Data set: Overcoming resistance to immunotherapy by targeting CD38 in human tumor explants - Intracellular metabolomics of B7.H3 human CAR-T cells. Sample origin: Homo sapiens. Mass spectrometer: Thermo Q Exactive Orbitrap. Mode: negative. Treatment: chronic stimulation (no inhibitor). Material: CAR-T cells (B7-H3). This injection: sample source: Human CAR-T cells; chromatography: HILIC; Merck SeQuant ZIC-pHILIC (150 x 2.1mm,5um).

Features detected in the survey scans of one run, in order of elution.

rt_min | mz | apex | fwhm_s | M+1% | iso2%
17.06 | 96.977 | 5.0e5 | 12 | - | -
17.06 | 360.888 | 1.8e5 | 37 | - | -
17.06 | 235.953 | 1.6e5 | 29 | - | -
17.21 | 154.959 | 2.3e5 | 197 | - | -
17.26 | 96.977 | 5.2e5 | 47 | - | -
17.26 | 376.860 | 1.8e5 | 22 | - | -
17.28 | 313.930 | 2.6e5 | 17 | - | -
17.32 | 254.919 | 2.2e5 | 23 | - | -
17.36 | 116.959 | 1.9e5 | 370 | - | -
17.38 | 354.878 | 1.8e5 | 20 | - | -
17.48 | 281.150 | 1.6e5 | 29 | - | -
17.52 | 96.970 | 4.0e5 | 28 | - | -
17.54 | 163.072 | 4.4e5 | 14 | - | -
17.56 | 118.009 | 1.4e5 | 50 | - | -
17.58 | 640.780 | 1.8e5 | 9 | - | -
17.58 | 171.139 | 1.8e5 | 13 | - | -
17.58 | 693.763 | 1.6e5 | 9 | - | -
17.60 | 194.952 | 1.5e5 | 31 | - | -
17.62 | 673.768 | 1.6e5 | 8 | - | -
17.64 | 266.928 | 3.7e5 | 13 | - | -
17.64 | 852.716 | 1.8e5 | 7 | - | -
17.64 | 199.170 | 1.5e5 | 31 | - | -
17.66 | 204.913 | 3.0e5 | 55 | - | -
17.70 | 122.962 | 2.3e5 | 6 | - | -
17.70 | 373.884 | 1.7e5 | 12 | - | -
17.74 | 82.974 | 5.1e5 | 8 | - | -
17.74 | 306.921 | 4.5e5 | 10 | - | -
17.74 | 208.953 | 3.4e5 | 9 | - | -
17.74 | 84.990 | 2.3e5 | 5 | - | -
17.76 | 162.966 | 1.2e6 | 23 | - | -
17.76 | 855.727 | 5.8e5 | 6 | - | -
17.76 | 352.861 | 3.7e5 | 22 | - | -
17.76 | 142.982 | 3.1e5 | 25 | - | -
17.76 | 375.869 | 2.8e5 | 7 | - | -
17.77 | 601.804 | 6.9e5 | 15 | - | -
17.77 | 767.750 | 6.8e5 | 11 | - | -
17.77 | 384.875 | 5.8e5 | 10 | - | -
17.77 | 180.926 | 5.8e5 | 10 | - | -
17.77 | 315.401 | 5.6e5 | 15 | - | -
17.77 | 813.735 | 5.4e5 | 7 | - | -
17.77 | 102.990 | 4.8e5 | 25 | - | -
17.77 | 145.979 | 3.4e5 | 13 | - | -
17.77 | 719.096 | 3.3e5 | 6 | - | -
17.77 | 168.973 | 2.5e5 | 9 | - | -
17.79 | 190.954 | 1.3e6 | 21 | - | -
17.79 | 189.942 | 1.3e6 | 25 | - | -
17.79 | 256.926 | 1.3e6 | 24 | - | -
17.79 | 548.827 | 7.0e5 | 22 | - | -
17.79 | 389.876 | 6.8e5 | 17 | - | -
17.79 | 655.290 | 3.8e5 | 8 | - | -
17.79 | 91.739 | 3.1e5 | 21 | - | -
17.81 | 970.684 | 1.3e6 | 20 | - | -
17.81 | 334.916 | 1.0e6 | 22 | - | -
17.81 | 296.918 | 9.4e5 | 24 | - | -
17.81 | 400.895 | 9.1e5 | 18 | - | -
17.81 | 866.719 | 8.7e5 | 20 | - | -
17.81 | 123.971 | 7.9e5 | 25 | - | -
17.81 | 188.956 | 6.9e5 | 22 | - | -
17.81 | 310.934 | 6.5e5 | 22 | - | -
17.81 | 932.694 | 6.1e5 | 22 | - | -
17.81 | 643.797 | 5.9e5 | 10 | - | -
17.81 | 749.763 | 5.8e5 | 13 | - | -
17.81 | 416.898 | 5.6e5 | 23 | - | -
17.81 | 314.918 | 5.6e5 | 22 | - | -
17.81 | 838.395 | 5.3e5 | 24 | - | -
17.81 | 162.950 | 5.0e5 | 21 | - | -
17.81 | 527.328 | 5.0e5 | 13 | 55 | -
17.81 | 909.708 | 4.9e5 | 15 | - | -
17.81 | 242.944 | 4.2e5 | 9 | - | -
17.81 | 200.957 | 3.5e5 | 15 | - | -
17.81 | 82.087 | 3.5e5 | 17 | - | -
17.81 | 917.699 | 3.5e5 | 10 | - | -
17.81 | 648.118 | 3.4e5 | 9 | - | -
17.81 | 76.200 | 3.4e5 | 21 | - | -
17.81 | 705.772 | 3.3e5 | 16 | - | -
17.81 | 229.024 | 2.9e5 | 18 | - | -
17.81 | 100.218 | 2.4e5 | 20 | - | -
17.83 | 171.960 | 1.1e6 | 20 | - | -
17.83 | 508.834 | 1.0e6 | 20 | - | -
17.83 | 335.397 | 9.6e5 | 13 | - | -
17.83 | 343.896 | 9.4e5 | 18 | - | -
17.83 | 845.226 | 8.3e5 | 18 | 87 | -
17.83 | 270.942 | 7.1e5 | 24 | - | -
17.83 | 237.932 | 6.3e5 | 15 | - | -
17.83 | 294.886 | 6.3e5 | 23 | - | -
17.83 | 91.637 | 6.1e5 | 18 | - | -
17.83 | 754.753 | 5.3e5 | 16 | - | -
17.83 | 246.897 | 4.7e5 | 22 | - | -
17.83 | 376.906 | 4.4e5 | 22 | - | -
17.83 | 294.917 | 4.2e5 | 18 | - | -
17.83 | 286.890 | 4.2e5 | 17 | - | -
17.83 | 211.952 | 4.1e5 | 16 | - | -
17.83 | 185.975 | 4.0e5 | 15 | - | -
17.83 | 73.977 | 3.8e5 | 20 | - | -
17.83 | 76.198 | 3.5e5 | 18 | - | -
17.83 | 165.973 | 2.6e5 | 9 | - | -
17.83 | 811.735 | 2.5e5 | 13 | - | -
17.83 | 162.936 | 2.4e5 | 18 | - | -
17.87 | 190.943 | 9.4e5 | 21 | - | -
17.87 | 313.917 | 9.1e5 | 17 | - | -
